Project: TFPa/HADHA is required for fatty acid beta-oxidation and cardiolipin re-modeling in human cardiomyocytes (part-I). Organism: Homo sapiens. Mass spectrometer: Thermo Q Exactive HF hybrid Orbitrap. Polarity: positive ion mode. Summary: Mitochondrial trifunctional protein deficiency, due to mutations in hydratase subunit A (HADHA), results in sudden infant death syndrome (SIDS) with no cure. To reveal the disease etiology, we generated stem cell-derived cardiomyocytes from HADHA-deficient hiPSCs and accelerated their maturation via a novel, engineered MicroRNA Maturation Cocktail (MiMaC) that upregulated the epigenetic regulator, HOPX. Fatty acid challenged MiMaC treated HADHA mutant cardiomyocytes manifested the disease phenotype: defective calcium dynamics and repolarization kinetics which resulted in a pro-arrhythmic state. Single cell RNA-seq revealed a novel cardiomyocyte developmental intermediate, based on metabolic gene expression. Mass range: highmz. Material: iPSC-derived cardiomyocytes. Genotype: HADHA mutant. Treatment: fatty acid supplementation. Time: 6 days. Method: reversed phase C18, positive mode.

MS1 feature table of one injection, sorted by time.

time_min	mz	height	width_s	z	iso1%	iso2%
5.06	1575.5848	1.6e5	4	-	-	-
5.06	1560.5925	1.5e5	7	2	193	-
5.06	1958.3456	1.4e5	4	1	93	-
5.06	1926.3495	1.4e5	4	1	94	53
5.06	1550.5656	1.4e5	5	1	121	65
5.06	1922.8457	1.3e5	4	-	-	-
5.06	1931.8596	1.3e5	4	1	128	106
5.06	1923.3553	1.2e5	6	1	82	-
5.06	1949.8291	1.1e5	2	2	162	-
5.06	1924.8424	1.0e5	5	-	-	-
5.06	1927.8438	9.8e4	3	-	-	-
5.06	1920.8435	7.3e4	3	-	-	-
5.06	1626.5736	6.5e4	5	1	93	-
5.06	1991.8561	6.2e4	6	-	-	-
5.06	1644.1880	6.1e4	2	-	-	-
5.06	1915.3320	5.7e4	2	1	111	93
5.06	1533.3672	5.3e4	2	-	-	-
5.06	1606.5736	4.8e4	3	-	-	-
5.06	1307.8143	4.5e4	4	-	-	-
5.07	1946.8535	3.2e5	3	-	-	-
5.07	1504.0336	2.8e5	4	1	99	-
5.07	1936.3655	2.1e5	3	-	-	-
5.07	1948.8512	1.9e5	4	-	-	-
5.07	1476.1242	1.8e5	6	1	97	-
5.07	1968.8515	1.4e5	4	1	64	-
5.07	1962.3398	1.3e5	3	1	100	69
5.07	1952.3575	1.1e5	4	-	-	-
5.07	1567.5697	1.1e5	2	-	-	-
5.07	1532.3129	8.9e4	3	1	85	-
5.07	1616.5765	8.0e4	2	-	-	-
5.07	1978.3405	7.0e4	4	-	-	-
5.07	1916.8346	6.7e4	3	-	-	-
5.07	1907.8502	6.2e4	7	-	-	-
5.07	1545.5578	5.8e4	2	-	-	-
5.08	1956.8647	1.6e5	5	1	107	100
5.08	1584.6015	1.4e5	9	-	-	-
5.08	1945.3748	1.3e5	3	1	156	-
5.08	1933.3632	1.3e5	2	1	89	-
5.08	1538.5704	1.1e5	4	1	69	-
5.08	1971.3490	1.0e5	6	1	94	80
5.08	1553.5992	1.0e5	3	-	-	-
5.08	1919.3453	7.8e4	3	1	104	-
5.08	1977.8400	7.8e4	4	1	102	-
5.08	1913.3221	6.5e4	3	2	131	-
5.08	1530.5618	5.6e4	3	-	-	-
5.08	1537.0599	2.3e5	6	-	-	-
5.08	1562.1258	2.2e5	5	-	-	-
5.08	1572.5975	2.1e5	9	1	84	59
5.08	1968.8905	1.4e5	2	-	-	-
5.08	1966.8774	1.3e5	3	-	-	-
5.08	1925.8466	1.2e5	4	-	-	-
5.08	1928.8540	1.1e5	3	-	-	-
5.08	1551.3766	1.0e5	3	-	-	-
5.08	1921.8476	9.4e4	4	-	-	-
5.08	1582.6086	8.7e4	4	-	-	-
5.08	1977.3638	8.6e4	4	-	-	-
5.08	1579.5630	8.1e4	5	1	115	-
5.08	1911.3549	5.6e4	6	2	145	-
5.08	1486.0494	5.5e4	2	-	-	-
5.08	1308.8202	5.1e4	3	-	-	-
5.09	1957.3710	1.4e5	2	-	-	-
5.09	1969.3629	1.2e5	5	-	-	-
5.09	1577.5981	1.2e5	3	1	65	-
5.09	1962.8459	1.0e5	6	-	-	-
5.09	1962.3697	1.0e5	2	-	-	-
5.09	1961.3413	1.0e5	6	-	-	-
5.09	1930.3483	1.0e5	7	-	-	-
5.09	1587.6008	7.6e4	5	-	-	-
5.10	1565.1125	2.8e5	4	-	-	-
5.10	1496.0495	2.4e5	3	1	69	-
5.10	1494.0813	1.6e5	3	1	91	-
5.10	1585.6104	1.1e5	2	-	-	-
5.10	1975.3503	1.1e5	4	-	-	-
5.10	1958.8760	1.1e5	2	-	-	-
5.10	1589.5925	1.0e5	3	-	-	-
5.10	1965.8483	9.9e4	6	-	-	-
5.10	1562.6086	9.7e4	3	-	-	-
5.10	1970.8552	9.6e4	4	-	-	-
5.10	1432.0367	9.5e4	2	1	96	-
5.10	1983.3491	9.2e4	6	-	-	-
5.10	1462.0786	8.5e4	2	1	86	-
5.10	1980.3639	8.4e4	8	1	97	75
5.10	1985.3609	8.0e4	4	1	72	87
5.10	1992.3810	7.3e4	3	-	-	-
5.10	1989.8464	7.0e4	4	-	-	-
5.10	1618.0648	6.5e4	5	-	-	-
5.10	1488.0435	4.7e4	1	-	-	-
5.10	1529.5702	4.6e4	3	-	-	-
5.10	1637.5978	3.7e4	3	-	-	-
5.10	1506.0796	3.5e5	2	1	94	-
5.10	1622.1279	3.3e5	2	1	74	-
5.10	1464.0397	3.3e5	3	1	111	40
5.10	1637.1010	2.2e5	6	1	101	-
5.10	1538.1450	2.0e5	3	1	134	-
5.10	1681.1314	1.8e5	5	1	116	41
5.10	1539.0670	1.3e5	4	-	-	-
5.10	1976.3296	1.0e5	7	-	-	-
5.10	1556.5769	9.7e4	5	-	-	-
5.10	1520.0982	9.7e4	6	-	-	-
5.10	1993.8604	9.2e4	3	-	-	-
5.10	1974.8733	8.9e4	2	-	-	-
5.10	1202.3576	8.6e4	2	-	-	-
5.10	1995.8613	8.2e4	3	-	-	-
5.10	1979.8779	8.1e4	2	1	107	81
5.10	1990.3551	7.7e4	5	-	-	-
5.10	1983.8655	7.4e4	2	-	-	-
5.10	1596.5962	7.3e4	3	1	102	-
5.10	1542.5752	7.2e4	3	-	-	-
5.10	1987.8743	6.7e4	5	-	-	-
5.10	1592.5916	5.8e4	6	1	155	-
5.11	1609.5899	5.5e4	6	1	145	-
5.11	1202.8593	5.5e4	3	-	-	-
5.11	1624.0440	5.3e4	6	-	-	-
5.12	1620.1002	2.5e5	2	1	95	-
5.12	1602.0815	2.5e5	6	1	98	-
5.12	1703.1344	2.0e5	4	1	99	-
5.12	1587.0793	1.6e5	4	-	-	-
5.12	1994.3449	6.7e4	5	1	139	-
5.12	1660.0926	5.4e4	5	-	-	-
5.12	1228.3357	4.9e4	2	-	-	-
5.12	1858.2659	4.9e4	2	1	136	-
5.12	1618.5923	4.7e4	5	-	-	-
5.13	1231.7625	1.8e5	4	1	73	37
5.13	1642.0972	1.4e5	4	1	98	74
5.13	1602.5840	7.4e4	5	1	97	-
5.13	1613.5812	6.5e4	9	-	-	-
5.13	1217.7900	5.4e4	5	1	99	-
5.13	1667.1020	5.2e4	3	-	-	-
5.13	1706.1387	4.2e4	3	-	-	-
5.13	1646.5956	3.8e4	4	-	-	-
5.13	1512.0414	9.2e4	2	1	102	-
5.13	1670.1153	6.4e4	6	-	-	-
5.13	1694.0522	4.2e4	5	-	-	-
5.13	1229.3124	4.2e4	5	-	-	-
5.14	1490.0552	3.6e5	2	1	87	50
5.14	1608.1378	2.9e5	5	-	-	-
5.14	1530.0506	2.9e5	4	1	81	-
5.14	1650.0888	2.1e5	4	1	99	-
5.14	1591.1287	1.8e5	3	-	-	-
5.14	1618.1640	1.7e5	4	-	-	-
5.14	1610.0759	1.7e5	5	1	104	-
5.14	1458.0543	1.6e5	3	1	81	-
5.14	1257.7820	1.3e5	5	1	69	33
5.14	1730.1542	1.2e5	3	-	-	-
5.14	1649.1394	1.0e5	3	-	-	-
5.14	1635.0892	9.7e4	8	-	-	-
5.14	1521.0987	9.6e4	7	-	-	-
5.14	1866.2652	9.4e4	3	1	98	61
5.14	1672.0759	9.2e4	5	1	85	66
5.14	1982.8686	7.7e4	7	-	-	-
5.14	1951.3409	7.6e4	3	-	-	-
5.14	1591.5808	7.3e4	4	-	-	-
5.14	1699.1810	7.0e4	3	1	88	-
5.14	1974.3733	6.8e4	5	-	-	-
5.14	1617.5929	6.3e4	5	-	-	-
5.14	1620.5976	6.2e4	4	-	-	-
5.14	1661.0951	6.1e4	6	1	82	-
5.14	1600.6007	5.9e4	4	-	-	-
5.14	1607.5852	5.9e4	4	-	-	-
5.14	1615.5858	5.8e4	6	-	-	-
5.14	1489.0937	5.8e4	2	-	-	-
5.14	1998.3543	5.7e4	4	-	-	-
5.14	1996.3693	5.6e4	4	-	-	-
5.14	1983.3774	5.2e4	4	-	-	-
5.14	1636.5967	5.0e4	5	-	-	-
5.14	1440.0398	4.8e4	2	-	-	-
5.14	1689.1268	4.6e4	2	-	-	-
5.14	1645.5689	4.4e4	4	-	-	-
5.14	1727.1214	4.3e4	2	-	-	-
5.14	1239.3160	3.9e4	5	1	82	-
5.14	1658.5860	3.5e4	2	-	-	-
5.14	1629.5913	4.5e4	2	-	-	-
5.14	1991.3620	4.3e4	3	-	-	-
5.14	1641.5961	4.3e4	4	-	-	-
5.14	1480.0470	4.0e4	2	-	-	-
5.15	1646.1308	1.3e5	3	1	94	76
5.15	1985.8626	6.5e4	6	-	-	-
5.15	1611.5957	6.2e4	6	-	-	-
5.15	1589.6129	5.2e4	3	-	-	-
5.15	1998.8698	5.1e4	4	-	-	-
5.15	1943.8617	5.0e4	3	1	72	-
5.15	1596.5807	4.9e4	3	-	-	-
5.15	1624.5947	4.7e4	4	-	-	-
5.15	1935.8575	4.3e4	3	-	-	-
5.15	1696.0499	3.9e4	3	-	-	-
5.16	1506.0534	2.2e5	3	1	87	-
5.16	1600.0461	1.0e5	3	1	95	-
5.16	1588.5888	6.0e4	3	-	-	-
5.16	1604.6032	5.7e4	3	-	-	-
5.16	1671.1182	5.6e4	7	-	-	-
5.16	1985.8915	5.3e4	5	-	-	-
5.16	1970.8948	4.6e4	4	1	127	-
5.16	1949.3781	4.0e4	3	-	-	-
5.16	1563.5777	3.7e4	3	-	-	-
5.17	1539.0617	1.5e5	4	-	-	-
5.17	1570.0721	1.3e5	3	1	93	-
5.17	1997.3679	6.8e4	3	-	-	-
5.17	1552.5979	5.5e4	3	-	-	-
5.17	1631.5859	5.3e4	5	-	-	-
5.17	1606.5842	4.9e4	4	-	-	-
